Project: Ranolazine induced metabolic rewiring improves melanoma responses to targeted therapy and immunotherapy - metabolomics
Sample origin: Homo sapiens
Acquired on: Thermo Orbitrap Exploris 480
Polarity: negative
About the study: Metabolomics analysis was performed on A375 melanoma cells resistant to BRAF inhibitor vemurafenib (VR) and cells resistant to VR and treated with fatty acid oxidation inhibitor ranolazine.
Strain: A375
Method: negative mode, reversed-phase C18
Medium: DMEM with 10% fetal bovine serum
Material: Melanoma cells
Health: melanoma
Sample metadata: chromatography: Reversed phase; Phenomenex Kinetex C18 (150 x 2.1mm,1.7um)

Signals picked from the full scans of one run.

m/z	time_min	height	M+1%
355.249	2.13	8.1e4	-
358.250	2.13	7.6e4	-
223.134	2.13	7.4e4	-
397.236	2.13	7.4e4	-
747.501	2.13	7.1e4	-
295.191	2.13	7.0e4	-
358.122	2.13	6.8e4	-
345.283	2.13	6.6e4	-
773.515	2.13	5.1e4	-
341.233	2.13	2.7e5	-
472.257	2.13	9.8e4	-
422.150	2.13	9.0e4	-
736.492	2.13	8.3e4	-
92.950	2.13	6.9e4	-
497.168	2.13	6.2e4	-
243.197	2.14	6.4e5	-
195.139	2.14	1.9e5	-
820.514	2.14	7.5e4	-
526.203	2.14	7.2e4	-
441.286	2.14	5.8e4	-
641.370	2.14	1.6e5	-
582.378	2.14	1.5e5	-
557.461	2.14	9.7e4	-
474.388	2.14	9.3e4	-
749.524	2.14	8.9e4	-
785.517	2.14	7.6e4	-
812.545	2.15	4.2e5	-
371.138	2.15	3.4e5	-
442.329	2.15	2.9e5	-
428.313	2.15	2.5e5	-
219.103	2.15	2.2e5	-
382.308	2.15	1.7e5	-
389.331	2.15	1.4e5	-
773.534	2.15	1.2e5	-
445.303	2.15	1.1e5	-
207.139	2.15	1.0e5	-
865.573	2.15	9.8e4	-
405.286	2.15	8.8e4	-
243.160	2.15	8.7e4	-
273.134	2.15	7.9e4	-
470.243	2.15	7.3e4	-
165.019	2.15	6.8e4	-
383.175	2.15	7.3e5	-
389.274	2.15	7.3e5	-
435.122	2.15	6.7e5	45
417.268	2.15	6.5e5	19
403.252	2.15	4.4e5	-
135.895	2.15	3.8e5	-
421.106	2.15	3.8e5	-
757.915	2.15	3.7e5	66
313.239	2.15	3.1e5	-
405.268	2.15	3.0e5	-
611.402	2.15	3.0e5	-
421.299	2.15	2.9e5	28
375.239	2.15	2.7e5	-
459.202	2.15	2.5e5	-
256.236	2.15	2.5e5	-
313.202	2.15	2.3e5	-
361.278	2.15	1.9e5	-
132.900	2.15	1.8e5	-
97.328	2.15	1.8e5	-
435.278	2.15	1.7e5	-
361.223	2.15	1.6e5	-
404.151	2.15	1.4e5	-
241.217	2.15	1.4e5	-
549.290	2.15	1.4e5	-
137.892	2.15	1.3e5	-
297.207	2.15	1.3e5	-
191.108	2.15	1.3e5	-
315.218	2.15	1.3e5	-
444.198	2.15	1.2e5	-
915.596	2.15	1.1e5	-
319.177	2.15	1.0e5	-
422.258	2.15	1.0e5	-
385.171	2.15	1.0e5	-
395.239	2.15	9.9e4	-
93.824	2.15	9.2e4	-
427.201	2.15	8.9e4	-
309.207	2.15	8.7e4	-
463.274	2.15	8.5e4	-
245.103	2.15	8.3e4	-
259.119	2.15	8.2e4	-
159.066	2.15	8.1e4	-
381.260	2.15	7.8e4	-
779.590	2.15	7.4e4	-
786.673	2.15	7.4e4	-
340.239	2.15	7.3e4	-
547.422	2.15	7.2e4	-
269.249	2.15	7.2e4	-
242.176	2.15	6.9e4	-
433.263	2.15	6.8e4	-
315.145	2.15	6.5e4	-
450.257	2.15	6.5e4	-
587.239	2.15	6.2e4	-
227.399	2.15	5.2e5	-
473.218	2.15	5.1e5	35
299.223	2.15	2.9e5	-
419.283	2.15	2.3e5	-
375.308	2.15	2.0e5	-
392.317	2.15	2.0e5	-
169.123	2.15	1.9e5	-
267.114	2.15	1.6e5	-
535.403	2.15	1.4e5	-
325.202	2.15	1.1e5	-
373.223	2.15	9.9e4	-
378.301	2.15	9.0e4	-
75.009	2.15	8.9e4	-
387.275	2.15	8.6e4	-
409.262	2.15	8.3e4	-
785.670	2.15	8.1e4	-
309.280	2.15	5.9e4	-
285.207	2.16	6.3e5	22
448.167	2.16	1.3e5	-
754.946	2.16	1.3e5	-
429.244	2.16	1.2e5	-
387.239	2.16	9.0e4	-
222.077	2.16	4.9e5	-
213.186	2.16	1.2e5	-
404.255	2.16	1.1e5	-
377.200	2.16	1.0e5	-
92.928	2.16	9.5e4	-
445.138	2.16	8.8e4	-
307.078	2.17	2.1e5	-
329.233	2.17	1.4e5	-
129.019	2.17	7.2e4	-
463.328	2.17	6.5e5	24
239.126	2.17	4.5e5	-
289.087	2.17	2.7e5	-
469.293	2.17	1.8e5	-
565.396	2.17	1.6e5	-
503.163	2.17	1.5e5	-
98.025	2.17	1.0e5	-
492.058	2.18	7.5e5	28
556.053	2.18	6.7e5	22
524.042	2.18	5.1e5	-
570.068	2.18	4.7e5	-
573.043	2.18	3.6e5	-
546.024	2.18	2.9e5	-
526.039	2.18	2.7e5	-
225.111	2.18	2.6e5	-
548.021	2.18	2.1e5	-
122.017	2.18	2.0e5	-
627.962	2.18	1.3e5	-
585.492	2.18	8.9e4	-
201.077	2.18	6.4e4	-
839.487	2.18	2.2e5	84
381.048	2.18	1.9e5	-
489.147	2.18	1.1e5	-
578.035	2.18	1.1e5	-
175.080	2.18	1.0e5	-
897.340	2.18	9.6e4	-
747.939	2.18	8.1e4	-
631.516	2.18	7.1e4	-
134.047	2.18	6.1e4	-
528.256	2.18	5.8e4	-
311.223	2.19	2.8e5	-
761.535	2.19	2.8e5	54
597.368	2.19	2.0e5	-
253.181	2.19	1.6e5	-
297.171	2.19	1.5e5	-
510.047	2.19	1.1e5	-
470.286	2.19	7.6e4	-
97.328	2.19	1.4e5	-
513.237	2.19	7.5e4	-
87.045	2.19	6.3e4	-
173.118	2.19	5.7e4	-
352.202	2.20	6.3e5	-
327.218	2.20	4.6e5	20
413.166	2.20	2.9e5	-
815.487	2.20	1.2e5	-
384.176	2.20	8.6e4	-
915.598	2.20	7.6e4	-
340.240	2.20	7.4e4	-
173.082	2.20	6.8e4	-
430.871	2.20	6.4e5	-
257.212	2.20	3.6e5	19
521.182	2.20	3.2e5	-
474.879	2.20	3.2e5	-
569.333	2.20	3.2e5	47
412.172	2.20	2.7e5	-
432.868	2.20	2.5e5	-
507.166	2.20	2.2e5	-
490.892	2.20	1.9e5	-
472.882	2.20	1.8e5	-
381.241	2.20	1.7e5	-
404.310	2.20	1.5e5	-
320.902	2.20	1.3e5	-
762.506	2.20	1.1e5	-
253.145	2.20	9.7e4	-
185.082	2.20	9.1e4	-
103.040	2.20	8.1e4	-
96.279	2.20	8.0e4	-
287.071	2.20	7.6e4	-
501.220	2.20	7.5e4	-
113.024	2.20	7.5e4	-
101.061	2.20	6.2e4	-
428.874	2.21	7.8e5	-
405.286	2.21	6.5e5	18
241.181	2.21	5.4e5	25
391.270	2.21	4.9e5	18
426.877	2.21	4.0e5	-
687.579	2.21	3.1e5	44
488.895	2.21	2.8e5	-
476.876	2.21	2.7e5	-
318.905	2.21	2.4e5	-
316.908	2.21	2.0e5	-
96.168	2.21	1.6e5	-
390.277	2.21	1.5e5	-
478.873	2.21	1.2e5	-
491.869	2.21	1.1e5	-
225.150	2.21	3.0e5	-
526.258	2.21	2.6e5	-
389.255	2.21	2.6e5	-
412.171	2.21	2.5e5	-
421.281	2.21	1.7e5	-
343.249	2.21	1.2e5	-
345.283	2.21	8.3e4	-
253.087	2.21	8.2e4	-
536.406	2.21	7.7e4	-
117.019	2.21	7.2e4	-
271.192	2.21	6.6e4	-
641.090	2.21	5.8e4	-
343.267	2.22	5.9e5	22
403.325	2.22	4.2e5	28
391.289	2.22	4.1e5	-
389.322	2.22	3.5e5	-
405.304	2.22	3.3e5	-
378.294	2.22	3.1e5	-
579.357	2.22	2.9e5	-
375.277	2.22	2.8e5	-
404.292	2.22	2.5e5	-
653.358	2.22	1.9e5	-
390.295	2.22	1.5e5	-
281.249	2.22	1.4e5	-
612.404	2.22	1.4e5	-
427.201	2.22	9.1e4	-
586.531	2.22	7.8e4	-
582.378	2.22	7.8e4	-
763.511	2.22	7.2e4	-
270.216	2.22	7.1e4	-
758.918	2.22	6.4e4	-
411.161	2.22	6.3e4	-
361.259	2.22	5.9e4	-
242.176	2.22	5.6e4	-
449.295	2.22	7.6e5	-
841.503	2.22	6.0e5	46
392.309	2.22	4.6e5	-
315.254	2.22	3.5e5	-
353.207	2.22	2.1e5	-
161.914	2.22	2.1e5	-
447.173	2.22	1.5e5	-
359.244	2.22	1.5e5	-
309.207	2.22	1.1e5	-
779.590	2.22	1.1e5	-
355.089	2.22	1.0e5	-
786.673	2.22	8.8e4	-
492.346	2.22	8.2e4	-
377.255	2.22	7.3e4	-
156.991	2.22	6.4e4	-
419.328	2.22	6.2e4	-
174.887	2.22	5.7e4	-
785.517	2.22	5.3e4	-
314.077	2.23	3.4e5	-
91.022	2.23	3.2e5	-
346.260	2.23	2.9e5	24
617.482	2.23	2.6e5	-
315.075	2.23	2.6e5	-
385.260	2.23	2.1e5	-
297.047	2.23	1.8e5	-
332.244	2.23	1.3e5	-
390.258	2.23	1.1e5	-
481.302	2.23	1.0e5	-
403.270	2.23	3.2e5	27
299.223	2.23	2.9e5	-
502.081	2.24	4.4e5	28
587.472	2.24	1.9e5	-
597.021	2.24	1.6e5	-
563.381	2.24	9.3e4	-
611.037	2.24	2.6e5	-
354.203	2.24	1.5e5	-
379.226	2.24	6.9e4	-
341.252	2.24	6.5e4	-
403.306	2.24	6.1e5	-
451.291	2.24	4.1e5	-
761.954	2.24	4.0e5	-
791.487	2.24	3.5e5	32
611.402	2.24	3.4e5	-
381.195	2.24	2.5e5	-
325.239	2.24	2.3e5	-
97.328	2.24	2.0e5	-
509.261	2.24	2.0e5	-
450.297	2.24	1.9e5	-
446.242	2.24	1.9e5	-
580.362	2.24	1.8e5	-
785.670	2.24	1.8e5	-
629.027	2.24	1.6e5	-
760.947	2.24	1.6e5	-
618.485	2.24	1.4e5	-
456.263	2.24	1.2e5	-
374.140	2.24	1.2e5	-
96.391	2.24	1.1e5	-
858.526	2.24	9.2e4	-
413.174	2.24	6.4e4	-
306.197	2.25	7.1e5	20
227.402	2.25	4.2e5	-
408.269	2.25	2.1e5	-
521.387	2.25	1.7e5	-
545.264	2.25	1.2e5	-
614.563	2.25	9.9e4	-
98.025	2.25	9.3e4	-
654.361	2.25	7.1e4	-
507.191	2.25	6.4e4	-
451.151	2.25	3.0e5	-
65.015	2.25	2.9e5	-
297.280	2.25	1.3e5	-
521.220	2.25	1.0e5	-
74.025	2.25	8.5e4	-
253.142	2.26	6.3e5	-
239.126	2.26	3.3e5	-
579.412	2.26	2.7e5	51
645.532	2.26	2.4e5	41
537.310	2.26	2.2e5	-
363.185	2.26	1.5e5	-
888.569	2.26	1.4e5	-
183.139	2.26	1.3e5	-
526.202	2.26	1.3e5	-
93.824	2.26	1.0e5	-
457.212	2.26	1.0e5	-
406.263	2.26	9.2e4	-
903.597	2.26	8.1e4	-
439.256	2.26	7.8e4	-
596.348	2.26	7.3e4	-
134.897	2.26	6.7e4	-
365.233	2.26	6.3e4	-
465.317	2.26	5.6e4	-
441.162	2.26	5.4e4	-
774.529	2.26	5.0e5	50
755.448	2.26	1.2e5	-
706.900	2.26	1.1e5	-
92.928	2.26	1.0e5	-
371.280	2.26	8.8e4	-
762.539	2.26	7.1e4	-
387.275	2.26	5.9e4	-
762.959	2.27	1.9e5	-
527.253	2.27	1.6e5	-
761.448	2.27	1.2e5	-
196.029	2.27	9.3e4	-
406.307	2.27	9.2e4	-
857.511	2.27	8.6e4	-
160.936	2.27	3.6e5	-
287.223	2.27	3.0e5	-
367.223	2.27	2.4e5	-
267.197	2.27	1.4e5	-
455.276	2.27	1.3e5	-
420.153	2.27	1.2e5	-
535.274	2.27	1.0e5	-
417.171	2.27	9.3e4	-
404.151	2.27	7.1e4	-
187.061	2.27	7.0e4	-
138.020	2.27	6.4e4	-
128.035	2.27	5.7e4	-
581.371	2.27	5.6e4	-
243.197	2.28	1.4e5	-
134.865	2.28	9.5e4	-
327.254	2.28	3.8e5	-
840.566	2.28	8.7e4	-
378.301	2.28	8.6e4	-
387.294	2.29	1.0e5	-
612.386	2.29	1.0e5	-
775.551	2.29	7.5e4	-
417.286	2.29	7.2e4	-
365.246	2.29	6.8e4	-
461.204	2.29	5.9e4	-
463.274	2.29	5.9e4	-
772.513	2.29	5.8e4	-
341.252	2.29	5.8e4	-
855.503	2.29	4.3e5	56
762.456	2.29	3.2e5	-
887.565	2.29	2.0e5	-
862.556	2.29	8.9e4	-
345.168	2.29	8.2e4	-
422.258	2.29	8.1e4	-
87.617	2.29	7.8e4	-
308.198	2.29	7.6e4	-
168.989	2.29	6.5e4	-
393.313	2.29	5.5e4	-
805.504	2.29	2.0e5	56
500.278	2.29	1.7e5	-
166.994	2.29	1.5e5	-
613.033	2.29	1.3e5	-
754.946	2.29	1.3e5	-
472.258	2.29	1.3e5	-
223.028	2.29	1.1e5	-
563.249	2.29	8.5e4	-
833.514	2.29	8.0e4	-
185.082	2.29	7.6e4	-
157.052	2.30	4.6e5	-
159.067	2.30	2.9e5	-
241.181	2.30	2.6e5	-
399.275	2.30	2.4e5	-
